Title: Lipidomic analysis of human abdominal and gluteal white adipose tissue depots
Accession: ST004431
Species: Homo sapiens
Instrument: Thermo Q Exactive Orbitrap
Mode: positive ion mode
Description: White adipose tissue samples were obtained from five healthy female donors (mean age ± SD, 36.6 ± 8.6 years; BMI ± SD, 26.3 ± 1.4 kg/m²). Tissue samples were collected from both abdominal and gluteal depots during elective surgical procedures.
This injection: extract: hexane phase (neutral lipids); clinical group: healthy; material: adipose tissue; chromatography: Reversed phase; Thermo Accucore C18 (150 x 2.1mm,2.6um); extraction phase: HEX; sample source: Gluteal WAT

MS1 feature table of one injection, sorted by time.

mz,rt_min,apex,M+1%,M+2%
510.3565,7.24,3.7e5,-,-
469.2948,7.24,1.4e5,-,-
307.8571,7.24,1.2e5,-,-
536.4327,7.24,1.1e5,-,-
447.3737,7.24,9.5e4,-,-
505.3524,7.24,9.2e4,-,-
910.7148,7.24,9.0e4,-,-
698.5937,7.24,8.5e4,-,-
904.7626,7.24,8.2e4,-,-
427.8472,7.24,7.3e4,-,-
417.3774,7.24,6.5e4,-,-
326.2329,7.24,6.4e4,-,-
259.9159,7.24,6.2e4,-,-
306.8520,7.28,1.7e5,-,-
372.1364,7.28,1.2e5,-,-
722.5943,7.28,8.5e4,-,-
372.0661,7.28,7.6e4,-,-
641.8380,7.28,6.8e4,-,-
322.1864,7.28,6.2e4,-,-
668.5470,7.28,6.0e4,-,-
915.6691,7.33,1.1e6,64,20
537.3138,7.33,8.7e5,-,-
582.3715,7.33,6.1e5,-,-
289.1801,7.33,1.5e5,-,-
492.3674,7.33,1.1e5,-,-
754.6541,7.33,8.6e4,-,-
513.3887,7.33,7.7e4,-,-
602.4277,7.33,5.9e4,-,-
366.3733,7.37,4.2e5,-,-
859.6066,7.37,2.1e5,-,-
359.3525,7.37,1.6e5,-,-
511.3593,7.37,1.1e5,-,-
931.6424,7.37,9.9e4,-,-
616.4595,7.37,8.5e4,-,-
747.5349,7.37,7.2e4,-,-
409.2719,7.37,6.6e4,-,-
267.2321,7.37,5.9e4,-,-
376.3789,7.42,1.5e5,-,-
915.7067,7.46,3.1e5,-,-
414.4312,7.46,2.7e5,-,-
644.4940,7.46,7.1e4,-,-
496.5100,7.46,6.4e4,-,-
587.3357,7.46,5.8e4,-,-
448.3915,7.51,5.9e5,-,-
431.3523,7.51,3.2e5,-,-
561.3190,7.51,7.6e4,-,-
301.9005,7.51,7.6e4,-,-
793.6751,7.51,6.0e4,-,-
427.3789,7.55,3.4e5,-,-
444.4056,7.55,2.2e5,-,-
472.4373,7.55,1.6e5,-,-
696.4758,7.55,1.4e5,-,-
556.3650,7.55,1.3e5,-,-
317.8858,7.55,1.1e5,-,-
649.4026,7.59,4.2e5,-,-
425.3634,7.59,3.7e5,25,-
447.3804,7.59,1.8e5,-,-
780.6706,7.59,8.7e4,-,-
265.2166,7.59,8.1e4,-,-
492.4429,7.59,7.9e4,-,-
873.7761,7.59,6.4e4,-,-
291.1954,7.59,6.3e4,-,-
528.4268,7.59,5.2e4,-,-
449.3536,7.64,1.2e6,-,-
307.1907,7.64,4.6e5,-,-
447.3153,7.64,1.7e5,-,-
470.4206,7.64,1.5e5,-,-
447.3217,7.64,1.4e5,-,-
492.8849,7.64,9.2e4,-,-
615.4879,7.64,7.0e4,-,-
443.8330,7.64,6.6e4,-,-
506.4214,7.68,1.3e6,34,6
929.6849,7.68,1.9e5,-,-
966.7973,7.68,7.3e4,-,-
281.2115,7.68,7.0e4,-,-
641.8387,7.68,6.9e4,-,-
879.7465,7.68,5.3e4,-,-
513.4192,7.73,5.0e4,-,-
499.3192,7.77,6.9e5,31,-
463.3198,7.77,6.2e4,-,-
860.6680,7.77,4.9e4,-,-
402.3580,7.82,5.3e4,-,-
433.3657,7.86,2.8e5,-,-
428.4104,7.86,1.3e5,-,-
352.3577,7.86,1.1e5,-,-
572.4344,7.86,7.9e4,-,-
263.2373,7.86,6.9e4,-,-
540.4270,7.90,4.2e5,34,-
496.5098,7.90,6.5e4,-,-
545.3820,7.90,6.2e4,-,-
446.8886,7.90,5.7e4,-,-
328.2569,7.95,7.7e4,-,-
483.8431,7.95,7.5e4,-,-
391.8297,7.95,6.9e4,-,-
660.4867,7.95,6.5e4,-,-
905.7641,7.95,5.4e4,-,-
911.6601,7.99,6.7e4,-,-
536.3889,7.99,6.6e4,-,-
651.3363,7.99,6.4e4,-,-
516.3894,7.99,5.9e4,-,-
850.2523,8.04,8.2e5,70,58
355.2846,8.04,6.6e5,20,-
694.4604,8.04,5.4e5,-,-
530.4423,8.04,3.3e5,35,-
686.1823,8.04,6.7e4,-,-
572.4890,8.04,6.4e4,-,-
546.4891,8.08,1.7e5,39,-
516.3945,8.08,8.1e4,-,-
514.8780,8.08,6.1e4,-,-
341.2691,8.08,5.5e4,-,-
371.1016,8.13,1.0e5,-,-
558.4737,8.13,9.7e4,-,-
404.3014,8.13,6.5e4,-,-
626.2164,8.17,1.3e6,59,37
467.3174,8.17,2.9e5,-,-
520.4370,8.17,1.3e5,-,-
513.3359,8.17,7.2e4,-,-
448.2929,8.17,5.8e4,-,-
386.8785,8.17,5.6e4,-,-
772.6154,8.17,5.3e4,-,-
497.3612,8.21,2.9e5,36,-
475.3792,8.21,2.2e5,35,-
373.9003,8.21,6.5e4,-,-
274.2743,8.21,5.4e4,-,-
564.3594,8.21,5.1e4,-,-
315.2536,8.21,4.6e4,-,-
494.8305,8.30,5.6e4,-,-
576.4666,8.35,3.6e5,37,-
569.3646,8.35,2.3e5,34,-
668.5469,8.35,5.9e4,-,-
500.3957,8.35,4.7e4,-,-
450.3469,8.39,3.1e5,-,-
427.3580,8.39,1.5e5,-,-
592.4614,8.39,8.3e4,-,-
585.3596,8.39,7.8e4,-,-
295.2124,8.39,5.0e4,-,-
933.7766,8.44,1.1e6,61,22
569.3860,8.44,3.5e5,31,-
564.4303,8.44,3.3e5,30,-
978.8345,8.44,2.6e5,-,-
879.7474,8.44,7.3e4,-,-
793.6759,8.44,6.1e4,-,-
429.2611,8.44,5.6e4,-,-
452.2345,8.44,5.5e4,-,-
628.4984,8.44,5.5e4,-,-
294.8789,8.44,5.1e4,-,-
485.3614,8.48,7.1e4,-,-
727.6286,8.48,5.0e4,-,-
644.4935,8.48,5.0e4,-,-
645.4676,8.53,7.1e4,-,-
372.0665,8.53,6.4e4,-,-
395.3316,8.57,2.8e5,-,-
494.5670,8.57,1.8e5,39,-
948.7872,8.57,1.1e5,-,-
1199.7761,8.61,3.5e5,-,-
386.8787,8.61,6.0e4,-,-
363.3110,8.61,4.9e4,-,-
391.1080,8.66,5.2e4,-,-
572.4351,8.66,5.1e4,-,-
698.5002,8.71,9.7e4,-,-
482.8561,8.71,5.7e4,-,-
402.3586,8.71,5.6e4,-,-
392.8350,8.71,4.5e4,-,-
409.3110,8.75,3.4e5,-,-
317.1154,8.75,7.7e4,-,-
326.2329,8.75,6.0e4,-,-
575.5042,8.75,5.0e4,-,-
422.3426,8.80,2.8e5,-,-
511.3776,8.80,8.1e4,-,-
585.5297,8.80,4.5e4,-,-
450.3586,8.84,4.9e4,-,-
416.3644,8.89,4.0e5,-,-
371.3275,8.89,6.4e4,-,-
797.7428,8.89,5.9e4,-,-
586.5420,8.89,5.5e4,-,-
291.1956,8.89,5.2e4,-,-
390.3226,8.89,4.6e4,-,-
438.3479,8.93,6.2e5,28,-
469.3662,8.93,2.4e5,-,-
447.3842,8.93,9.6e4,-,-
433.3679,8.93,8.9e4,-,-
354.8949,8.93,8.2e4,-,-
510.3913,8.93,6.0e4,-,-
424.2033,8.93,6.0e4,-,-
470.8530,8.93,5.3e4,-,-
300.2174,8.98,5.3e4,-,-
490.8706,8.98,4.8e4,-,-
383.3314,9.02,9.9e4,-,-
385.1544,9.02,6.7e4,-,-
532.8830,9.02,5.8e4,-,-
924.2716,9.07,5.4e5,88,75
607.3923,9.07,2.8e5,-,-
652.4503,9.07,2.6e5,-,-
337.2352,9.07,5.9e4,-,-
752.6046,9.11,6.4e4,-,-
475.3108,9.11,5.1e4,-,-
586.4386,9.15,2.7e5,-,-
349.0606,9.15,7.5e4,-,-
594.4465,9.15,5.4e4,-,-
615.4884,9.20,6.2e4,-,-
479.2625,9.20,6.0e4,-,-
640.5886,9.24,2.9e5,44,-
766.6199,9.24,5.8e4,-,-
905.7645,9.24,5.3e4,-,-
363.3109,9.24,5.1e4,-,-
834.7191,9.24,4.9e4,-,-
355.2846,9.29,6.2e5,22,-
383.3160,9.29,2.4e5,-,-
558.4737,9.29,2.3e5,34,-
866.7781,9.29,8.4e4,-,-
417.3467,9.29,6.1e4,-,-
651.3360,9.29,6.0e4,-,-
492.3652,9.29,5.9e4,-,-
267.2323,9.29,5.5e4,-,-
516.3904,9.29,5.3e4,-,-
547.4004,9.33,7.9e5,33,-
647.4233,9.33,6.4e5,45,-
569.3822,9.33,5.8e5,-,-
738.5231,9.33,4.1e5,-,-
710.4917,9.33,3.2e5,-,-
715.4471,9.33,2.6e5,-,-
592.4582,9.33,1.6e5,-,-
601.4411,9.33,7.7e4,-,-
386.8784,9.33,6.9e4,-,-
616.4600,9.33,6.3e4,-,-
409.2722,9.33,6.1e4,-,-
300.2172,9.33,5.7e4,-,-
522.8539,9.33,5.1e4,-,-
700.2352,9.38,1.3e6,62,45
513.4195,9.38,6.5e4,-,-
322.1865,9.38,6.0e4,-,-
554.4791,9.42,1.6e5,-,-
559.4344,9.42,9.2e4,-,-
536.1665,9.46,1.1e6,42,29
485.3610,9.46,1.9e5,-,-
314.1472,9.46,1.3e5,-,-
504.8605,9.46,8.7e4,-,-
499.0797,9.46,6.2e4,-,-
782.6506,9.46,6.1e4,-,-
503.4111,9.46,5.8e4,-,-
439.8725,9.46,5.8e4,-,-
284.9105,9.46,5.7e4,-,-
255.1959,9.46,5.1e4,-,-
445.3683,9.51,1.2e6,31,-
468.3372,9.51,1.0e6,27,-
493.3899,9.51,2.4e5,-,-
651.8675,9.51,8.7e4,-,-
251.0005,9.51,7.8e4,-,-
363.2286,9.51,6.5e4,-,-
283.2269,9.51,6.1e4,-,-
363.1723,9.51,6.0e4,-,-
450.3583,9.51,5.9e4,-,-
607.3920,9.55,5.1e5,-,-
652.4499,9.55,3.9e5,-,-
629.3736,9.55,2.4e5,-,-
618.3493,9.55,1.1e5,-,-
779.6594,9.55,8.1e4,-,-
411.1725,9.55,7.5e4,-,-
754.6188,9.55,5.2e4,-,-
290.8669,9.60,1.3e5,-,-
433.3655,9.60,6.2e4,-,-
520.3334,9.60,5.5e4,-,-
505.4240,9.60,4.9e4,-,-
460.3343,9.64,1.3e6,-,-
461.3407,9.64,7.1e5,29,-
505.8643,9.64,1.4e5,-,-
252.9975,9.64,5.4e4,-,-
837.7384,9.64,4.9e4,-,-
647.3844,9.69,5.8e4,-,-
326.2329,9.69,5.8e4,-,-
615.4883,9.69,5.2e4,-,-
322.1865,9.73,5.8e4,-,-
638.4719,9.73,5.5e4,-,-
583.8802,9.78,1.1e5,-,-
562.4839,9.78,9.3e4,-,-
259.1908,9.78,7.3e4,-,-
797.7425,9.78,6.3e4,-,-
539.4083,9.82,2.5e5,38,-
536.5048,9.82,1.9e5,-,-
370.1289,9.82,7.6e4,-,-
476.3085,9.82,7.3e4,-,-
644.4935,9.82,6.8e4,-,-
429.8441,9.82,4.8e4,-,-
606.5104,9.86,1.9e5,-,-
573.8506,9.86,1.0e5,-,-
758.5711,9.86,8.5e4,-,-
481.2849,9.86,6.2e4,-,-
560.8728,9.86,5.1e4,-,-
613.4240,9.91,1.7e5,-,-
580.4947,9.91,1.2e5,-,-
342.3736,9.91,7.8e4,-,-
532.8827,9.91,6.3e4,-,-
378.9010,9.91,5.7e4,-,-
522.5983,9.95,2.6e5,45,-
647.4237,9.95,1.4e5,-,-
483.8432,9.95,7.0e4,-,-
558.4719,10.00,8.0e4,-,-
514.8774,10.00,6.2e4,-,-
315.2534,10.00,6.1e4,-,-
500.3958,10.00,5.3e4,-,-
998.2901,10.04,4.7e5,93,83
519.4395,10.04,1.8e5,34,-
372.0665,10.04,6.5e4,-,-
906.8452,10.04,5.0e4,-,-
905.7642,10.13,6.5e4,-,-
561.1105,10.13,5.6e4,-,-
335.1257,10.17,4.9e5,23,-
417.3464,10.17,6.7e4,-,-
349.0606,10.17,6.6e4,-,-
301.1414,10.22,6.7e5,17,-
531.4868,10.22,2.3e5,-,-
270.2796,10.22,1.2e5,-,-
410.8568,10.22,1.2e5,-,-
253.1803,10.22,8.2e4,-,-
391.1077,10.22,5.3e4,-,-
509.5052,10.26,4.0e5,40,-
521.3190,10.26,3.7e5,-,-
554.4279,10.26,1.5e5,-,-
865.7689,10.26,1.0e5,-,-
916.7972,10.26,1.0e5,-,-
906.7758,10.26,8.0e4,-,-
429.2609,10.26,6.7e4,-,-
569.4001,10.26,6.4e4,-,-
358.8544,10.31,9.8e4,-,-
294.2409,10.31,9.0e4,-,-
873.7757,10.31,7.8e4,-,-
627.5401,10.31,7.5e4,-,-
546.8321,10.31,7.2e4,-,-
495.8348,10.31,6.9e4,-,-
374.0636,10.31,6.6e4,-,-
446.8886,10.31,6.4e4,-,-
479.2625,10.31,6.3e4,-,-
894.8063,10.31,6.0e4,-,-
586.5419,10.31,5.7e4,-,-
300.2172,10.31,5.1e4,-,-
518.4576,10.35,8.6e5,37,-
473.3996,10.35,8.0e5,37,-
357.1474,10.35,7.6e5,21,-
531.4417,10.35,6.0e5,36,-
511.3560,10.35,1.3e5,-,-
415.1063,10.35,1.0e5,-,-
497.4575,10.35,9.4e4,-,-
608.5263,10.35,8.9e4,-,-
904.7628,10.35,8.5e4,-,-
659.2880,10.35,8.0e4,-,-
411.1196,10.35,7.9e4,-,-
478.8447,10.35,7.7e4,-,-
460.3642,10.35,7.3e4,-,-
737.6134,10.35,7.1e4,-,-
490.8703,10.35,6.1e4,-,-
371.1631,10.40,6.8e5,21,-
672.5430,10.40,3.8e5,47,-
343.1317,10.40,3.3e5,-,-
580.4947,10.40,3.2e5,-,-
385.1786,10.40,2.9e5,-,-
904.8315,10.40,2.7e5,-,-
524.5047,10.40,2.6e5,-,-
300.8957,10.40,2.2e5,-,-
477.0974,10.40,1.2e5,-,-
491.1128,10.40,1.0e5,-,-
836.7342,10.40,1.0e5,-,-
950.8035,10.40,9.4e4,-,-
456.1413,10.40,9.4e4,-,-
546.4645,10.40,8.9e4,-,-
429.1228,10.40,8.9e4,-,-
862.7869,10.40,8.2e4,-,-
514.4842,10.40,7.4e4,-,-
818.7239,10.40,7.3e4,-,-
256.9624,10.40,5.8e4,-,-
780.6355,10.44,4.1e5,59,19
662.5016,10.44,2.8e5,-,-
632.5275,10.44,2.7e5,-,-
900.8026,10.44,2.1e5,-,-
546.4880,10.44,2.0e5,-,-
299.1106,10.44,1.8e5,-,-
642.5318,10.44,1.3e5,-,-
881.7587,10.44,9.3e4,-,-
836.7705,10.44,8.9e4,-,-
398.1740,10.44,8.0e4,-,-
863.7534,10.44,7.8e4,-,-
641.8385,10.44,7.7e4,-,-
288.2537,10.44,7.6e4,-,-
774.2527,10.48,1.1e6,72,-
554.5150,10.48,3.2e5,-,-
576.4978,10.48,2.7e5,-,-
533.4548,10.48,2.1e5,-,-
511.4740,10.48,1.2e5,-,-
477.3926,10.48,1.0e5,-,-
670.5627,10.48,8.8e4,-,-
668.5469,10.48,8.4e4,-,-
261.1116,10.48,7.9e4,-,-
577.4439,10.53,8.1e5,42,-
561.4496,10.53,6.9e5,-,-
556.4937,10.53,4.9e5,33,-
754.6195,10.53,1.7e5,-,-
593.4177,10.53,1.7e5,-,-
422.8823,10.53,9.4e4,-,-
835.5239,10.57,4.4e5,-,-
685.4857,10.57,4.2e5,-,-
836.5283,10.57,3.8e5,-,-
